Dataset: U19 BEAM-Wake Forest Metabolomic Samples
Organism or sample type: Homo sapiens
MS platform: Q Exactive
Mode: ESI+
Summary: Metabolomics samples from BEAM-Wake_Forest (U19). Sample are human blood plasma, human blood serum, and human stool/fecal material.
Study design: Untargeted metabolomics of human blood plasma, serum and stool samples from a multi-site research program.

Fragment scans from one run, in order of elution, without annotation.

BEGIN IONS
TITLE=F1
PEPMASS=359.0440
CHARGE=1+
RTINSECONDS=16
62.982 11
80.948 21
82.945 3
96.922 15
98.919 4
112.896 9
114.893 6
120.003 4
132.003 12
134.019 6
135.003 2
136.048 3
138.053 6
146.019 4
160.034 4
180.904 2
189.061 3
191.041 5
199.991 20
204.025 15
226.006 4
243.033 3
247.043 3
255.033 10
257.048 9
269.048 64
270.052 5
271.065 2
283.028 2
287.059 17
300.941 2
301.038 13
315.054 5
323.020 4
359.044 100
END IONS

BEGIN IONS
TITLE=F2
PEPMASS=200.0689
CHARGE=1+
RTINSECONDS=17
80.948 67
82.945 100
139.087 7
155.081 4
164.930 18
169.061 5
END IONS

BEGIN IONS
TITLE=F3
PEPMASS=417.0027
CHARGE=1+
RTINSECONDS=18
62.982 4
199.991 31
255.033 8
269.048 6
323.020 8
337.036 4
359.044 8
381.026 100
382.030 10
END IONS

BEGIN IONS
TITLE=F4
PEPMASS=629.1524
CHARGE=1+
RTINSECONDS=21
204.025 6
279.056 4
315.080 17
337.062 100
338.065 11
END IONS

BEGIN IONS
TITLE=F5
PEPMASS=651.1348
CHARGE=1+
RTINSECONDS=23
182.043 3
269.048 5
315.080 100
316.083 10
359.044 33
360.047 5
END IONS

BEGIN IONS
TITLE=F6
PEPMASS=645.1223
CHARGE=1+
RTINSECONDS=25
132.066 4
160.061 13
263.041 4
293.098 8
353.037 100
354.040 12
355.012 4
355.034 4
END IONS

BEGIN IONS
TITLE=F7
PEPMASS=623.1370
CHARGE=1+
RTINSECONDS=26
56.965 3
225.055 22
243.065 17
269.045 18
287.055 46
288.059 3
305.066 9
331.045 100
332.048 11
349.056 4
END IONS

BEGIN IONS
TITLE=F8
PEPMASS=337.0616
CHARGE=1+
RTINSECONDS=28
62.982 3
72.081 1
103.984 1
132.003 18
134.019 1
138.053 6
146.019 6
160.035 2
160.076 1
164.029 3
175.046 9
178.009 5
189.061 2
203.041 1
203.077 15
204.025 29
204.080 1
205.028 2
217.056 6
221.051 2
221.087 6
233.051 5
235.067 2
247.055 1
247.067 7
261.046 3
265.065 1
275.062 1
279.056 15
280.060 2
317.056 2
337.062 100
END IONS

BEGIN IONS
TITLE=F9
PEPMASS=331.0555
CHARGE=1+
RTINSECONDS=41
56.965 20
124.007 3
125.108 5
126.023 3
128.003 3
128.039 2
130.018 3
139.019 2
142.018 4
146.013 3
160.029 2
164.024 4
169.066 2
172.029 4
181.065 7
183.045 2
199.040 2
199.076 12
200.024 2
201.056 4
207.045 2
213.056 3
217.087 4
225.055 47
226.058 2
231.066 4
243.065 28
244.070 2
251.034 5
261.076 6
269.045 19
270.049 2
287.055 55
288.060 5
305.066 10
331.055 100
END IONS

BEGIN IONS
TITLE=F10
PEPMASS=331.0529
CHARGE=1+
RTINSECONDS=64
56.965 26
124.007 4
125.108 9
141.012 5
141.034 5
142.018 5
144.033 6
146.013 7
155.049 5
164.023 10
169.007 5
172.028 7
179.050 4
181.065 13
197.061 7
199.076 22
200.023 5
201.034 6
201.055 8
207.044 6
213.055 6
217.086 7
225.055 69
226.058 10
231.065 5
243.065 43
244.069 6
245.045 5
251.034 12
261.076 9
269.044 36
287.055 92
287.138 4
288.058 10
305.065 17
331.055 100
END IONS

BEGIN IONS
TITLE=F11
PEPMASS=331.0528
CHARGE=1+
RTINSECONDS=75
56.965 33
124.007 7
125.108 11
127.128 4
128.002 4
130.018 5
144.034 6
146.013 6
156.033 7
164.023 6
181.065 16
183.045 8
184.116 4
193.914 4
199.039 5
199.076 20
200.024 4
201.054 6
213.055 5
217.085 9
225.055 72
226.058 6
231.065 8
243.065 47
244.068 5
245.045 5
251.034 10
261.075 6
269.045 44
287.055 89
288.059 11
296.859 4
305.066 17
306.070 4
331.056 100
END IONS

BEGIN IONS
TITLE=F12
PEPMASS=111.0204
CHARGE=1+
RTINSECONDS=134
70.065 4
77.999 15
79.018 6
83.049 4
83.060 5
87.004 55
88.004 100
89.002 40
97.010 33
98.007 17
105.003 3
END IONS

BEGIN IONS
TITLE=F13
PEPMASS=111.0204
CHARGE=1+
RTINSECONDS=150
70.065 4
77.999 10
78.999 3
87.004 46
88.004 100
89.002 47
97.010 30
98.007 13
END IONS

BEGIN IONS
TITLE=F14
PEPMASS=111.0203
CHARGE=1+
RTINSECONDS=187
70.065 3
77.999 7
78.999 4
79.997 3
87.004 30
88.004 100
89.002 42
97.010 28
98.007 14
END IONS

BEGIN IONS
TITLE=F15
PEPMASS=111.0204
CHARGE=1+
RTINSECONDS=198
77.999 6
78.999 6
87.004 28
88.004 100
89.002 46
97.010 33
98.007 12
END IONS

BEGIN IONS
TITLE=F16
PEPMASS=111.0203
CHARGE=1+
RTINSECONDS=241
78.999 4
87.004 12
88.004 100
89.002 44
97.010 29
98.007 13
END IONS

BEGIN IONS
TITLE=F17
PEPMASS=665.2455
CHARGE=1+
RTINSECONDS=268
101.023 10
162.055 17
172.076 18
187.087 17
188.071 32
205.097 21
215.081 11
229.097 11
230.105 7
232.084 13
233.092 41
234.095 7
241.096 7
252.102 13
269.129 9
270.112 37
289.724 6
291.098 9
297.088 6
298.107 56
315.098 66
315.134 100
316.101 13
316.137 19
333.108 14
366.078 8
468.241 7
473.336 9
504.787 8
529.213 15
575.585 7
609.453 6
650.101 6
END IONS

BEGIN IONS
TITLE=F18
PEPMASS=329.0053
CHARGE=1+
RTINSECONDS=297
95.086 3
98.984 100
171.993 5
174.993 11
176.990 6
244.014 4
277.216 5
288.004 3
295.227 19
END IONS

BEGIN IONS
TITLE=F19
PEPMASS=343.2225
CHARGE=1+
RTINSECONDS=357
69.070 7
75.026 10
80.948 9
81.070 8
83.086 8
88.076 9
89.060 13
90.977 11
91.888 10
109.101 10
112.099 6
140.069 6
193.165 6
249.977 8
274.856 9
279.194 7
306.743 7
327.201 11
343.222 100
END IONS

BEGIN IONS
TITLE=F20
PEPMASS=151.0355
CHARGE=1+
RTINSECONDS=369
78.999 11
82.014 3
87.004 3
88.004 100
89.002 16
97.010 32
98.007 4
100.014 17
100.024 7
110.009 5
111.020 6
113.964 4
115.964 29
128.020 16
133.975 17
138.980 13
END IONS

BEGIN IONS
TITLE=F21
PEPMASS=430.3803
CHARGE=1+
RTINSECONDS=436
90.977 6
136.089 4
158.964 5
164.083 47
165.091 100
166.094 11
205.123 12
226.952 5
430.381 60
END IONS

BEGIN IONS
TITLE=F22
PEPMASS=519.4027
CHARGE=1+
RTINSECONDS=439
91.889 4
239.162 100
240.165 15
303.230 16
519.404 8
END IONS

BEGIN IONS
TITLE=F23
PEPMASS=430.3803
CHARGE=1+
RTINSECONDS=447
90.977 14
136.089 5
158.964 10
164.083 48
165.091 100
166.094 12
205.123 13
226.951 7
430.381 60
END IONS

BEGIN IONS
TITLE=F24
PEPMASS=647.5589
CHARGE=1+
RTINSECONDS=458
77.018 6
91.889 14
263.294 6
264.269 100
265.272 9
282.279 14
295.966 6
324.909 7
364.106 8
465.265 7
479.552 8
546.095 7
618.653 7
647.555 16
END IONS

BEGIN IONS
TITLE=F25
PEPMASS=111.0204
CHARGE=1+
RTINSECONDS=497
78.999 5
87.004 5
88.004 100
89.002 39
97.010 31
98.007 12
END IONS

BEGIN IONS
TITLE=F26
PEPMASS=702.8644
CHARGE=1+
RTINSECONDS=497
90.977 56
158.964 62
226.952 100
227.955 5
294.938 3
362.927 11
END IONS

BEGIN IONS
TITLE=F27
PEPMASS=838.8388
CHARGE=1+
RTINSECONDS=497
86.097 4
90.977 40
91.888 6
158.964 51
184.074 17
226.952 100
227.955 3
294.939 3
362.927 11
430.915 9
END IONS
